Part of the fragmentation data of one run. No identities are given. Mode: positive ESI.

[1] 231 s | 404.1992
strong (>30%): 105.068 121.064
medium (5-30%): 93.069 106.074 111.043 119.047 122.066 147.043 202.049 339.222 374.103
weak (<5%): 99.038 129.051 135.078 143.084 159.116 161.011 202.172 245.074 341.227 373.103 384.332

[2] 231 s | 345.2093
strong (>30%): 146.060 284.199 285.196
medium (5-30%): 91.054 119.084 131.084 147.053 161.070 162.056 170.058 173.072 184.072 185.074 201.093 205.068 206.066 216.066 219.073 256.262 286.200 328.175 345.214

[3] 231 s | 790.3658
strong (>30%): 105.067 121.064 387.187 409.166
medium (5-30%): 93.072 101.060 106.073 111.042 132.043 136.074 141.041 147.064 267.124 388.182 403.231 407.238 410.158 411.176 467.026 475.340 729.933 738.263

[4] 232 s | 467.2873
strong (>30%): 137.057 161.098 177.087 192.922 221.752 270.144 300.149 365.261 366.262 389.273 407.280
medium (5-30%): 91.056 112.087 118.074 129.070 133.099 147.116 199.147 205.115 217.130 256.128 361.121

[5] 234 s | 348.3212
strong (>30%): 256.262 348.325
medium (5-30%): 91.053 105.069 119.082 133.100 143.082 145.103 154.964 187.074 193.097 226.216 230.118 257.262 258.267

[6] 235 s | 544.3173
strong (>30%): 162.113 199.145 213.164 227.145 236.092 319.244 337.252 490.295
medium (5-30%): 136.037 145.101 154.051 159.115 161.130 187.148 209.133 214.167 227.179 290.137 293.228 295.244 338.257 491.301

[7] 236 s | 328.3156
strong (>30%): 123.043 175.037 186.221 188.164 189.163
medium (5-30%): 98.097 107.084 131.048 141.016 170.151 175.077 185.054 186.145 187.080 187.228 243.069 276.897 291.163

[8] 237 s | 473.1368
strong (>30%): 105.066 177.162 187.146 189.164 201.164 203.176 205.158
medium (5-30%): 93.070 111.081 119.083 121.059 135.117 143.083 145.101 161.131 173.133 175.141 185.128 203.152 213.108 217.196 219.171

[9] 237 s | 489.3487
strong (>30%): 189.162 201.162 205.158 219.174 407.329
medium (5-30%): 107.083 133.101 135.116 145.101 147.116 163.111 163.147 175.147 177.161 187.151 191.177 202.169 203.181 207.173 217.159 425.341 453.338

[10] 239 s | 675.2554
strong (>30%): 660.243 661.245
medium (5-30%): 445.191 497.180 555.191 556.193 557.186 573.198 574.227 617.212 618.233 643.238 644.194 644.249 645.243 646.252 647.248 657.258 659.262 660.174 662.244 663.245

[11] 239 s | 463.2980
strong (>30%): 109.098 147.119 149.095 159.118 201.080 205.157 256.128 257.131 268.122 270.141 282.143 296.154 297.163 332.259 386.186 427.282
medium (5-30%): 161.129 254.103 258.133 331.223 333.260 409.270

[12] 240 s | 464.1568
strong (>30%): 270.141 282.141 464.164
medium (5-30%): 109.099 129.072 161.104 161.135 189.130 201.123 243.109 254.103 254.126 256.122 257.133 258.133 271.148 296.159 297.160 332.261 342.129 385.182 386.188

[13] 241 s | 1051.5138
strong (>30%): 163.060 289.217 295.100 415.320 416.329 433.332 434.334
medium (5-30%): 97.026 115.039 115.075 127.039 133.049 145.049 164.065 259.081 271.210 283.240 290.212 325.112 397.307 595.380 596.398

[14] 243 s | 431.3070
strong (>30%): 133.063 253.195 271.205
medium (5-30%): 105.067 134.068 143.084 147.115 159.117 171.120 173.131 185.134 272.210 273.221 281.227 282.235 289.215 299.230 395.291 413.305
weak (<5%): 107.083 161.133 213.163

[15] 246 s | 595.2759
strong (>30%): 335.257
medium (5-30%): 95.084 109.099 121.099 336.261
weak (<5%): 93.067 98.981 107.083 122.101 123.116 133.101 135.115 145.100 147.118 149.131 155.008 161.129 173.023 173.130 261.218

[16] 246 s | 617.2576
strong (>30%): 283.018 335.257
medium (5-30%): 135.117 203.054 265.006 336.263 477.998 540.004 617.266
weak (<5%): 91.047 119.084 133.101 136.087 163.143 185.043 282.961 284.014 309.950 335.176 393.965 475.993 558.010

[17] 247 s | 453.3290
strong (>30%): 133.100 159.116 173.133 175.147 187.146 189.163 201.164 213.164
medium (5-30%): 105.070 107.085 119.085 121.097 135.115 145.099 147.116 161.135 202.168 203.181 215.178 219.174 261.185 407.329

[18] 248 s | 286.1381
strong (>30%): 201.054
medium (5-30%): 115.053 135.043 143.048 159.043 171.043 173.060 202.057
weak (<5%): 144.053 151.099 172.046

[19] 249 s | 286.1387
strong (>30%): 201.054
medium (5-30%): 115.053 135.043 143.048 159.043 171.043 173.059 202.057
weak (<5%): 136.046 144.052 151.098 172.046

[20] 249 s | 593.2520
strong (>30%): 308.126
medium (5-30%): 309.131 335.259
weak (<5%): 120.078 145.085 149.133 159.117 212.087 263.127 293.177 300.987 301.116 305.206 307.149 307.182 307.218 309.172 310.137 326.135 327.153 336.255 444.334

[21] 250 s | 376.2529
strong (>30%): 209.127 275.175 292.201 293.188 302.186
medium (5-30%): 125.071 208.144 210.116 218.128 219.115 274.195 294.187 303.190 358.247
weak (<5%): 121.104 126.055 147.117 191.119 261.181 276.180 343.227 357.278

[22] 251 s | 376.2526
strong (>30%): 209.128 218.128 275.175 292.202 293.188 302.186
medium (5-30%): 125.070 126.053 191.119 208.145 210.129 219.114 274.192 276.177 294.190 303.190 358.247
weak (<5%): 260.150 304.190 343.224

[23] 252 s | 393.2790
strong (>30%): 376.258
medium (5-30%): 209.127 292.202 293.186 302.186 377.263
weak (<5%): 218.128 275.177 303.189

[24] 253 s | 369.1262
strong (>30%): 145.027 177.054
medium (5-30%): 117.032 136.050 137.058 146.031 149.059 161.060 178.058 225.090 253.086 254.090 285.112
weak (<5%): 135.045 151.074 193.066 219.065 221.059 226.095 286.115

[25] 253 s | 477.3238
strong (>30%): 141.065 477.330
medium (5-30%): 142.068 165.091 187.148 304.261 413.236 417.307 431.247 475.296
weak (<5%): 107.087 124.027 149.095 151.073 179.145 185.133 189.164 201.168 257.088 418.322 449.252 467.260

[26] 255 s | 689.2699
strong (>30%): 674.255 675.254
medium (5-30%): 405.224 497.188 513.172 515.199 555.191 556.179 557.194 573.194 629.237 630.230 631.231 632.207 632.253 657.257 658.257 659.237 660.258 671.271 676.256 677.272

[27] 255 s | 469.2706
strong (>30%): 93.068 97.027 121.100 131.084 233.188 307.225
medium (5-30%): 91.039 99.040 105.068 107.085 109.100 127.038 133.099 135.117 145.100 147.114 149.093 149.129 159.115 173.132 215.178 308.231

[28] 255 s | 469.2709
strong (>30%): 93.068 95.084 97.026 107.083 121.100 131.084 133.101 135.117 159.117 307.226
medium (5-30%): 91.050 101.022 105.069 119.082 127.037 145.101 147.115 149.132 173.132 215.178 233.190 308.228

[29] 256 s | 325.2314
strong (>30%): 93.069 95.085 105.068 107.084 109.099 117.070 119.085 121.100 123.116 131.083 133.100 135.116 145.100 147.116 149.130 159.116 173.130 215.179 233.191
medium (5-30%): 81.068 91.052 189.165

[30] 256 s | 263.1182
strong (>30%): 131.000 149.010 167.023
medium (5-30%): 91.050 92.060 97.027 98.975 105.070 109.028 112.990 119.001 121.099 143.002 146.995 150.016 161.013 177.006 189.006 191.020 195.002 209.034 233.029

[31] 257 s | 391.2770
strong (>30%): 145.100 199.147 309.257 355.262
medium (5-30%): 107.085 121.100 146.104 147.116 149.130 159.116 161.131 173.132 185.132 201.162 213.163 215.179 227.179 245.153 310.262 319.241 337.252 356.265

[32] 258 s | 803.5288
strong (>30%): 413.266
medium (5-30%): 298.281 316.285 317.288 414.270
weak (<5%): 228.097 251.142 280.264 409.187 410.172 415.275 431.282 509.265 801.493

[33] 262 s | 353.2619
strong (>30%): 93.069 95.083 107.083 121.100 131.085 135.116 261.221
medium (5-30%): 81.068 105.066 108.088 109.098 117.068 119.084 123.114 133.100 145.100 147.116 149.131 159.115 173.130 187.146 243.209

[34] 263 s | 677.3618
strong (>30%): 261.221
medium (5-30%): 95.085 109.100 121.100 123.115 135.115 145.100 147.116 149.131 159.116 161.131 163.147 173.132 177.163 187.147 243.210 262.224 279.231 335.258 336.261 353.269
weak (<5%): 133.100

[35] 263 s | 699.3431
strong (>30%): 277.137 358.165 358.666 537.303
medium (5-30%): 156.036 228.060 237.064 321.050 335.257 347.093 359.165 360.160 365.105 421.132 538.304 696.853 697.349
weak (<5%): 311.063 539.306

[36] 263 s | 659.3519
strong (>30%): 335.258
medium (5-30%): 95.084 97.027 107.084 109.027 109.099 121.100 127.038 133.100 135.115 145.049 145.099 149.133 159.117 161.133 183.064 187.148 201.075 243.212 261.221 262.224 336.261

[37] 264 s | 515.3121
strong (>30%): 121.099 135.115 261.223
medium (5-30%): 93.069 95.085 107.083 109.101 119.084 123.116 131.083 133.099 145.100 147.117 149.129 159.116 161.132 163.146 173.131 243.210 262.226 335.259 353.268

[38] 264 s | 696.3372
strong (>30%): 261.221 358.163 537.304
medium (5-30%): 121.102 135.115 149.129 156.038 228.057 243.209 262.223 277.137 293.057 321.049 335.255 347.098 353.272 358.666 365.102 411.254 421.140 538.308 696.343

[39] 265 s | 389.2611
strong (>30%): 119.082 145.101 147.115 199.148 211.147 213.162 307.241 325.249 353.248
medium (5-30%): 133.100 159.115 165.128 169.097 173.132 185.132 187.148 197.133 201.163 225.166 229.162 326.256 371.262

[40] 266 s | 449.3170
strong (>30%): 189.163 281.229 287.198 305.210 317.242
medium (5-30%): 107.084 133.104 145.098 147.117 159.114 171.115 173.134 175.152 197.130 201.160 247.165 253.196 255.212 299.238 306.217 395.293 413.314

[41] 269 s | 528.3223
strong (>30%): 147.116 149.133 159.114 161.132 175.148 201.163 215.179 218.080 229.159 236.091 321.259 339.267 492.309
medium (5-30%): 121.101 154.049 187.147 189.163 203.143 211.150 225.164 297.257 493.314

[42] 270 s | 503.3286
strong (>30%): 191.138 203.181
medium (5-30%): 119.086 149.093 161.131 163.146 173.133 175.150 177.164 189.125 189.161 190.168 195.127 203.145 204.181 207.141 393.316 395.328 411.323 439.317 440.324 501.352

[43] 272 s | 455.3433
strong (>30%): 109.099 145.100 147.116 175.147 189.164 191.177 201.163 203.177 285.244
medium (5-30%): 98.982 107.083 119.084 135.113 149.131 159.114 161.132 173.133 187.150 199.146 205.194 219.138 219.175

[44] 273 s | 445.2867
strong (>30%): 409.273 427.284
medium (5-30%): 109.063 121.063 165.127 171.116 173.095 181.121 183.116 183.135 185.132 227.142 245.153 265.158 283.168 301.180 311.200 313.215 331.226 391.263 410.276 428.287

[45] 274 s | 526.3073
strong (>30%): 309.257 355.262
medium (5-30%): 145.101 149.131 159.115 161.131 185.132 199.147 201.164 213.163 215.179 227.142 227.178 245.153 259.170 310.262 319.242 337.253 356.267 373.270
weak (<5%): 147.116 187.148

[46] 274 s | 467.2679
strong (>30%): 104.107 184.072
medium (5-30%): 86.096 124.998 152.077 185.075 191.102 196.060 285.245 308.254 350.305 448.308
weak (<5%): 85.099 131.085 151.073 166.054 178.053 211.089 222.156 247.152 255.096 305.303

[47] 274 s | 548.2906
strong (>30%): 512.280 530.286
medium (5-30%): 163.123 167.067 213.170 233.088 285.119 332.232 362.204 405.269 413.265 419.219 483.351 494.006 528.117 531.291 532.303 546.337

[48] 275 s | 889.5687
strong (>30%): 331.227 445.294
medium (5-30%): 295.204 427.284 428.290 446.297 447.301
weak (<5%): 227.144 301.181 313.214 332.230 409.275

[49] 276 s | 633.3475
strong (>30%): 633.355
medium (5-30%): 85.027 95.085 105.068 117.068 119.082 122.027 130.088 144.101 157.047 164.036 171.107 215.184 235.095 274.114 411.257 456.306 472.340 595.380
weak (<5%): 133.098 157.101 169.107

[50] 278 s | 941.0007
strong (>30%): 187.106
medium (5-30%): 84.079 120.081 129.104 147.071 155.069 177.159 188.112 209.090 242.184 244.092 298.136 339.199 410.245 449.245 499.282 503.208 511.283 527.326 592.247 835.463 938.477

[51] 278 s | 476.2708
strong (>30%): 306.278
medium (5-30%): 107.078 149.092 165.091 173.130 306.232 307.282
weak (<5%): 112.074 124.089 139.051 145.100 151.095 167.096 179.100 205.120 208.161 222.186 233.159 253.192 304.266 336.257 473.323

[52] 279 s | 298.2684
strong (>30%): 250.255 262.253 280.262
medium (5-30%): 79.052 81.072 82.062 91.054 93.068 95.088 100.078 109.090 112.077 119.083 131.086 136.116 169.067 185.131 220.207 234.221 251.260 263.265 281.266

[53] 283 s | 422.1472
strong (>30%): 270.139
medium (5-30%): 242.108 256.123 271.143 284.155 342.160 344.175
weak (<5%): 201.083 255.116 257.129 282.140 285.159 300.116 328.143 343.169 345.175

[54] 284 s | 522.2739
strong (>30%): 337.273
medium (5-30%): 107.085 109.099 141.063 165.087 264.270 265.278 338.278 519.349 520.344
weak (<5%): 133.100 135.117 142.068 161.128 173.021 192.044 202.016 245.224 252.267 263.237 350.267 417.310

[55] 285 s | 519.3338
strong (>30%): 141.064 264.269 337.273
medium (5-30%): 95.085 107.084 109.101 135.112 142.065 147.117 173.019 184.073 202.019 245.230 252.267 282.281 350.257 417.317 517.289 517.386
weak (<5%): 103.041 131.080 338.274

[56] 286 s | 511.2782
strong (>30%): 511.286
medium (5-30%): 151.074 203.050 205.117 431.233
weak (<5%): 84.082 135.116 136.038 137.096 139.081 144.078 171.114 179.106 191.100 201.094 216.125 224.041 243.168 253.102 264.135 385.183 449.261

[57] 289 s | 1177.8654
strong (>30%): 357.278
medium (5-30%): 339.268 358.282 375.289 785.593
weak (<5%): 359.285 376.291 786.598

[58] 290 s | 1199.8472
strong (>30%): 415.281
medium (5-30%): 416.285 433.291 807.571
weak (<5%): 417.286 434.299 808.577

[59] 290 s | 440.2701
strong (>30%): 98.983 155.009 299.259
medium (5-30%): 85.029 91.053 107.083 121.101 135.117 149.095 151.078 173.022 175.145 177.166 191.181 198.054 201.170 241.197 268.266 300.256 357.270 358.281 437.286

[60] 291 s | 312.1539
strong (>30%): 141.069 169.064 197.059 227.069
medium (5-30%): 103.053 131.047 138.089 142.071 170.067 199.073 228.071
weak (<5%): 112.074 115.053 135.042 159.044 161.058 164.109 185.058 198.065 200.080

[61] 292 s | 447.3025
strong (>30%): 173.132 187.146 297.221 315.230 411.289 429.299
medium (5-30%): 133.099 145.099 147.115 159.115 163.112 171.115 175.148 185.131 199.148 215.143 241.195 279.212 316.234 333.240 412.292 430.302

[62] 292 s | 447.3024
strong (>30%): 133.100 173.132 187.147 297.221 315.231 411.290 429.298
medium (5-30%): 145.100 147.116 157.099 159.117 171.116 185.133 197.131 199.146 215.142 239.178 279.209 316.234 333.240 412.291 430.303

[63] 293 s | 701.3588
strong (>30%): 539.320 540.315
medium (5-30%): 91.030 139.038 315.231 365.107 377.268 395.280 421.129 447.310 699.374
weak (<5%): 355.264 359.162 644.002

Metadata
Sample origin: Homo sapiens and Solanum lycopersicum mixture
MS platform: maXis
Extract: 70/30 methanol/water, SPE Oasis HLB
Serum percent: 0
Material: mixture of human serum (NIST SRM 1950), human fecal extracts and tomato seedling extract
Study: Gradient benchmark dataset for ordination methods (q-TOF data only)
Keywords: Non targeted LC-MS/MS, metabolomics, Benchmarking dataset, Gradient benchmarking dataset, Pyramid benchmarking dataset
